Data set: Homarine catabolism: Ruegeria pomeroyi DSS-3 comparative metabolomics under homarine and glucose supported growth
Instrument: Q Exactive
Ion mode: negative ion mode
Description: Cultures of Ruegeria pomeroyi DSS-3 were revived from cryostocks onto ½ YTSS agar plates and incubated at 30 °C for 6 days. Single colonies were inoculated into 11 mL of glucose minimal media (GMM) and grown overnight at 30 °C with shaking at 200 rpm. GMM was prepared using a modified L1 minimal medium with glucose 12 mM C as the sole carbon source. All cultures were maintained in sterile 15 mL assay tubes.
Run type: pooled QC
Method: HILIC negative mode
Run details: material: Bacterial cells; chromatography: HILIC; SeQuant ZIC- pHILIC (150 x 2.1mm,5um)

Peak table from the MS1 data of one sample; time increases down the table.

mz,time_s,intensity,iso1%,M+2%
107.0239,154,1.8e5,-,-
186.0777,154,1.8e5,-,-
108.0191,154,1.7e5,-,-
173.0824,154,1.4e5,-,-
162.0663,154,1.4e5,-,-
93.0082,154,1.3e5,-,-
134.0713,154,1.3e5,-,-
175.0618,154,1.3e5,-,-
146.0713,154,1.2e5,-,-
90.0085,154,1.1e5,-,-
189.0774,154,1.1e5,-,-
116.0242,154,9.6e4,-,-
123.0665,154,9.4e4,-,-
160.0620,154,8.0e4,-,-
225.0888,154,7.6e4,-,-
190.0728,154,6.7e4,-,-
133.0396,154,6.2e4,-,-
210.0781,154,6.1e4,-,-
89.0132,154,5.9e4,-,-
135.0554,154,5.5e4,-,-
160.0507,154,5.4e4,-,-
94.0286,154,5.3e4,-,-
142.0400,154,3.6e4,-,-
61.0144,155,6.1e4,-,-
226.9810,155,4.7e4,-,-
118.0036,155,3.3e4,-,-
109.0508,156,5.8e4,-,-
234.9321,157,4.1e4,-,-
165.0191,158,3.8e4,-,-
134.9721,159,3.5e4,-,-
137.0346,161,9.0e4,-,-
76.9868,162,6.7e4,-,-
76.0109,162,3.8e4,-,-
171.1018,162,3.5e4,-,-
174.9612,163,3.4e4,-,-
248.0799,164,6.3e4,-,-
337.3308,164,3.8e4,-,-
172.0621,167,1.1e5,-,-
107.0369,167,6.7e4,-,-
160.0508,167,5.4e4,-,-
133.0590,167,5.1e4,-,-
135.9700,167,4.6e4,-,-
164.0820,167,4.0e4,-,-
226.9784,167,3.8e4,-,-
94.0399,167,3.8e4,-,-
185.0825,167,3.6e4,-,-
96.9836,168,1.2e5,-,-
129.0546,169,3.5e4,-,-
135.0666,170,1.5e5,-,-
110.0429,170,4.9e4,-,-
165.0773,170,4.8e4,-,-
92.0323,170,4.0e4,-,-
61.0163,171,1.8e5,-,-
61.0045,171,3.9e4,-,-
61.0172,172,1.4e5,-,-
234.9213,172,5.2e4,-,-
121.0032,174,3.3e4,-,-
78.9177,175,4.9e4,-,-
94.0286,175,5.4e4,-,-
132.0192,175,3.9e4,-,-
109.0508,175,3.6e4,-,-
171.1019,175,3.5e4,-,-
185.0823,176,4.7e4,-,-
183.0669,176,4.6e4,-,-
135.0303,176,4.5e4,-,-
206.1625,176,4.3e4,-,-
174.0665,176,4.0e4,-,-
184.0621,176,3.6e4,-,-
61.0261,177,4.8e4,-,-
206.0464,177,3.5e4,-,-
339.2000,179,4.0e4,-,-
80.9156,180,6.4e4,-,-
79.0289,180,4.1e4,-,-
118.0035,180,3.8e4,-,-
293.8911,180,3.6e4,-,-
99.0551,180,3.5e4,-,-
258.9212,181,5.3e4,-,-
114.9348,182,3.3e4,-,-
61.0161,183,1.1e5,-,-
61.0359,183,1.0e5,-,-
325.1843,183,6.3e4,-,-
128.0535,183,3.6e4,-,-
136.9904,184,5.0e4,-,-
226.9726,185,4.7e4,-,-
108.0385,185,3.6e4,-,-
108.0192,186,1.7e5,-,-
84.0191,186,8.1e4,-,-
98.0348,186,6.5e4,-,-
140.0455,186,6.3e4,-,-
116.0342,186,6.0e4,-,-
104.0242,186,5.9e4,-,-
128.0091,186,5.9e4,-,-
94.0399,186,4.1e4,-,-
71.0126,186,3.8e4,-,-
152.0456,188,5.7e4,-,-
100.0029,188,3.4e4,-,-
128.0535,189,4.5e4,-,-
136.0505,191,2.6e5,-,-
61.0021,191,1.2e5,-,-
119.0603,191,8.2e4,-,-
123.0188,191,7.5e4,-,-
84.0272,191,6.1e4,-,-
115.0501,191,5.0e4,-,-
88.9868,191,4.8e4,-,-
188.0572,191,4.0e4,-,-
123.9009,192,4.5e4,-,-
87.0188,192,3.9e4,-,-
183.0670,193,5.5e4,-,-
61.0363,194,9.4e4,-,-
157.0114,194,4.3e4,-,-
248.0798,197,4.5e4,-,-
169.0512,197,3.6e4,-,-
93.0082,198,1.4e5,-,-
174.0777,198,7.0e4,-,-
122.0712,198,4.4e4,-,-
174.9612,198,4.4e4,-,-
199.0731,198,3.6e4,-,-
148.0507,199,2.7e5,-,-
162.0665,199,1.5e5,-,-
116.0243,199,1.1e5,-,-
190.0729,199,9.2e4,-,-
200.0937,199,7.2e4,-,-
201.0774,199,6.2e4,-,-
61.0262,199,5.9e4,-,-
156.0558,199,5.8e4,-,-
115.0290,199,5.0e4,-,-
61.0044,199,5.0e4,-,-
147.0299,199,4.5e4,-,-
201.0889,199,4.1e4,-,-
132.0192,199,4.0e4,-,-
115.0025,199,3.9e4,-,-
101.0596,200,1.4e5,-,-
89.0133,200,8.9e4,-,-
84.0272,200,5.2e4,-,-
170.9960,201,8.1e4,-,-
112.0504,201,3.6e4,-,-
73.0283,203,3.3e5,-,-
100.9449,203,2.0e5,-,-
216.0885,203,7.9e4,-,-
179.0568,203,4.3e4,-,-
126.0298,203,3.9e4,-,-
61.0006,204,2.7e5,-,-
61.0165,204,1.8e5,-,-
311.9019,205,5.1e4,-,-
195.9053,205,5.0e4,-,-
185.0825,206,7.2e4,-,-
169.0691,206,7.0e4,-,-
78.9177,206,5.0e4,-,-
110.9745,207,2.7e5,-,-
103.0388,207,4.6e4,-,-
105.0446,208,3.2e5,-,-
130.0400,208,3.1e5,-,-
131.0353,208,2.7e5,-,-
118.0399,208,2.6e5,-,-
157.0511,208,2.5e5,-,-
159.0668,208,2.1e5,-,-
95.0239,208,1.9e5,-,-
186.0778,208,1.9e5,-,-
99.0188,208,1.6e5,-,-
172.0621,208,1.4e5,-,-
144.0557,208,1.4e5,-,-
146.0714,208,1.3e5,-,-
134.0713,208,1.2e5,-,-
149.0459,208,1.2e5,-,-
162.0777,208,1.2e5,-,-
114.0185,208,1.0e5,-,-
123.0665,208,8.3e4,-,-
213.0883,208,7.4e4,-,-
210.0781,208,7.3e4,-,-
135.0554,208,6.9e4,-,-
148.0619,208,5.9e4,-,-
184.0621,208,5.9e4,-,-
158.0715,208,5.5e4,-,-
228.0887,208,5.3e4,-,-
191.0933,208,5.0e4,-,-
150.0299,208,4.7e4,-,-
118.0036,208,4.5e4,-,-
237.0891,208,4.4e4,-,-
122.0236,208,4.3e4,-,-
85.9984,208,3.8e4,-,-
133.0509,209,3.4e5,-,-
65.9973,209,3.4e5,-,-
134.0349,209,3.2e5,-,-
110.0348,209,3.0e5,-,-
163.0617,209,2.9e5,-,-
123.0553,209,2.9e5,-,-
138.0663,209,2.9e5,-,-
150.0664,209,2.8e5,-,-
122.0349,209,2.7e5,-,-
111.0552,209,2.4e5,-,-
107.0239,209,2.3e5,-,-
147.0667,209,2.2e5,-,-
93.0082,209,2.0e5,-,-
108.0555,209,1.9e5,-,-
97.0395,209,1.8e5,-,-
67.0289,209,1.8e5,-,-
108.0192,209,1.8e5,-,-
69.0082,209,1.8e5,-,-
96.0555,209,1.5e5,-,-
135.0666,209,1.5e5,-,-
177.0774,209,1.5e5,-,-
175.0618,209,1.4e5,-,-
90.0086,209,1.4e5,-,-
76.9868,209,1.4e5,-,-
173.0824,209,1.4e5,-,-
111.0188,209,1.3e5,-,-
121.0396,209,1.3e5,-,-
125.0345,209,1.3e5,-,-
198.0779,209,1.2e5,-,-
104.0242,209,1.1e5,-,-
161.0824,209,1.1e5,-,-
94.0034,209,8.6e4,-,-
187.0618,209,8.5e4,-,-
146.0350,209,8.0e4,-,-
160.0508,209,7.5e4,-,-
151.0615,209,7.2e4,-,-
160.0620,209,7.1e4,-,-
84.0191,209,6.7e4,-,-
94.0399,209,6.2e4,-,-
138.0298,209,5.3e4,-,-
134.0588,209,5.2e4,-,-
156.0558,209,4.8e4,-,-
160.9716,209,4.4e4,-,-
191.0569,209,3.8e4,-,-
174.0665,209,3.7e4,-,-
248.0799,210,6.3e4,-,-
133.0590,211,6.6e4,-,-
158.0450,212,1.7e5,-,-
161.0459,212,8.5e4,-,-
112.0392,212,5.1e4,-,-
95.0602,212,4.3e4,-,-
169.0511,212,4.2e4,-,-
123.7765,212,3.8e4,-,-
221.1543,213,9.6e4,-,-
238.1277,213,6.4e4,-,-
272.8835,213,4.4e4,-,-
126.9040,213,4.0e4,-,-
123.9010,214,4.8e4,-,-
123.8217,214,3.5e4,-,-
292.1919,216,9.4e4,-,-
116.0342,216,4.7e4,-,-
103.0388,216,3.3e4,-,-
84.9499,217,1.7e5,-,-
211.2772,217,3.7e4,-,-
87.0075,218,1.1e5,-,-
168.0658,218,7.4e4,-,-
115.0057,218,4.6e4,-,-
214.0802,219,1.5e5,-,-
115.0389,219,8.6e4,-,-
311.9017,220,4.6e4,-,-
117.0910,221,5.3e4,-,-
337.3307,221,3.8e4,-,-
116.0243,222,1.1e5,-,-
173.0460,222,9.2e4,-,-
168.9986,222,6.3e4,-,-
184.0621,222,6.1e4,-,-
156.0558,222,5.2e4,-,-
174.0666,222,4.8e4,-,-
94.0286,222,4.4e4,-,-
171.0668,223,2.4e5,-,-
202.0728,223,7.4e4,-,-
171.1018,223,4.4e4,-,-
147.0302,223,4.2e4,-,-
61.0259,223,3.9e4,-,-
120.0192,223,3.4e4,-,-
206.0464,225,4.1e4,-,-
61.0191,226,5.6e4,-,-
117.0182,227,6.6e4,-,-
265.1574,227,3.9e4,-,-
135.9700,227,3.8e4,-,-
63.9994,228,7.4e4,-,-
160.0507,229,7.2e4,-,-
226.9629,229,7.0e4,-,-
140.9850,229,6.9e4,-,-
204.0886,229,6.1e4,-,-
203.0933,229,6.0e4,-,-
163.0756,230,5.4e4,-,-
156.0558,230,4.8e4,-,-
134.9720,230,4.7e4,-,-
71.0125,231,4.5e4,-,-
126.0297,231,3.4e4,-,-
332.8842,232,4.4e4,-,-
87.0188,232,4.4e4,-,-
124.0505,233,2.6e5,-,-
66.0085,233,2.4e5,-,-
108.0555,233,1.4e5,-,-
165.0773,233,9.2e4,-,-
152.0456,233,7.1e4,-,-
161.0457,233,6.6e4,-,-
183.0669,233,6.0e4,-,-
185.0824,233,5.7e4,-,-
84.0442,233,5.7e4,-,-
119.0239,233,5.5e4,-,-
80.9156,233,5.5e4,-,-
132.0192,233,5.1e4,-,-
112.0504,233,3.8e4,-,-
177.0774,234,1.4e5,-,-
108.0191,234,1.3e5,-,-
93.0082,234,1.3e5,-,-
149.0459,234,1.2e5,-,-
189.0774,234,1.2e5,-,-
84.0191,234,7.6e4,-,-
133.0590,234,7.2e4,-,-
133.0396,234,6.8e4,-,-
148.0619,234,6.7e4,-,-
138.0298,234,6.0e4,-,-
112.0141,234,5.8e4,-,-
164.0820,234,5.6e4,-,-
104.0242,234,5.6e4,-,-
158.0463,234,4.5e4,-,-
139.0503,234,4.4e4,-,-
128.0091,234,4.4e4,-,-
84.0272,234,4.1e4,-,-
339.2000,234,3.6e4,-,-
232.9244,235,3.3e5,-,-
61.0165,235,2.2e5,-,-
147.0666,236,2.5e5,-,-
122.0348,236,2.2e5,-,-
97.0395,236,1.4e5,-,-
69.0082,236,1.4e5,-,-
184.0621,236,7.8e4,-,-
164.0457,236,7.6e4,-,-
160.0619,236,7.5e4,-,-
150.0299,236,7.5e4,-,-
156.9432,236,5.8e4,-,-
94.0286,236,5.5e4,-,-
94.0034,236,5.5e4,-,-
211.0732,236,5.2e4,-,-
137.0458,236,5.0e4,-,-
78.9177,236,4.6e4,-,-
179.0567,236,4.5e4,-,-
114.9349,236,3.4e4,-,-
101.0232,237,1.4e5,-,-
216.0886,237,6.3e4,-,-
310.9021,238,2.3e5,-,-
283.6374,238,4.6e4,-,-
123.7794,238,3.5e4,-,-
61.0007,239,2.7e5,-,-
131.0353,239,2.4e5,-,-
119.0603,239,1.1e5,-,-
61.9981,239,1.1e5,-,-
225.0890,239,9.7e4,-,-
210.0780,239,5.1e4,-,-
109.0507,239,4.6e4,-,-
195.9053,239,4.5e4,-,-
135.9699,239,4.4e4,-,-
233.9239,239,6.2e4,-,-
272.8832,239,4.0e4,-,-
210.0589,240,1.3e5,-,-
173.9567,241,2.1e5,-,-
292.8916,241,1.3e5,-,-
208.9342,241,7.1e4,-,-
339.1996,241,3.3e4,-,-
61.1154,242,2.0e5,-,-
158.0074,242,1.9e5,-,-
199.1698,242,1.2e5,-,-
61.0366,242,5.0e4,-,-
164.0343,242,3.8e4,-,-
212.8764,242,3.4e4,-,-
336.8987,243,5.6e4,-,-
474.2861,243,4.9e4,-,-
82.9598,243,4.9e4,-,-
129.0183,243,3.5e4,-,-
61.0169,244,2.8e5,-,-
115.0389,244,4.8e4,-,-
61.0172,245,1.4e5,-,-
258.9210,245,5.9e4,-,-
120.0192,245,3.9e4,-,-
234.9213,245,3.6e4,-,-
126.0298,245,3.4e4,-,-
174.9539,246,1.8e5,-,-
118.0036,246,4.3e4,-,-
135.0554,247,5.2e4,-,-
115.0057,248,5.9e4,-,-
123.0666,248,5.6e4,-,-
61.0259,248,5.0e4,-,-
174.0776,248,4.7e4,-,-
123.9010,248,4.5e4,-,-
250.1447,248,3.6e4,-,-
190.0728,249,6.9e4,-,-
165.0773,249,5.6e4,-,-
89.0132,249,5.5e4,-,-
133.0590,249,4.9e4,-,-
185.0824,249,4.7e4,-,-
152.0456,249,4.3e4,-,-
95.0602,249,4.0e4,-,-
115.0501,249,3.4e4,-,-
140.0456,249,3.4e4,-,-
111.0188,250,1.0e5,-,-
117.0910,250,4.6e4,-,-
191.0931,250,4.0e4,-,-
150.0300,251,3.4e4,-,-
155.9460,252,9.9e4,-,-
206.1626,252,4.8e4,-,-
116.0342,256,4.6e4,-,-
339.2000,256,3.9e4,-,-
391.9083,258,6.8e4,-,-
214.0815,261,1.6e5,-,-
147.9620,261,8.1e4,-,-
237.9503,261,3.8e4,-,-
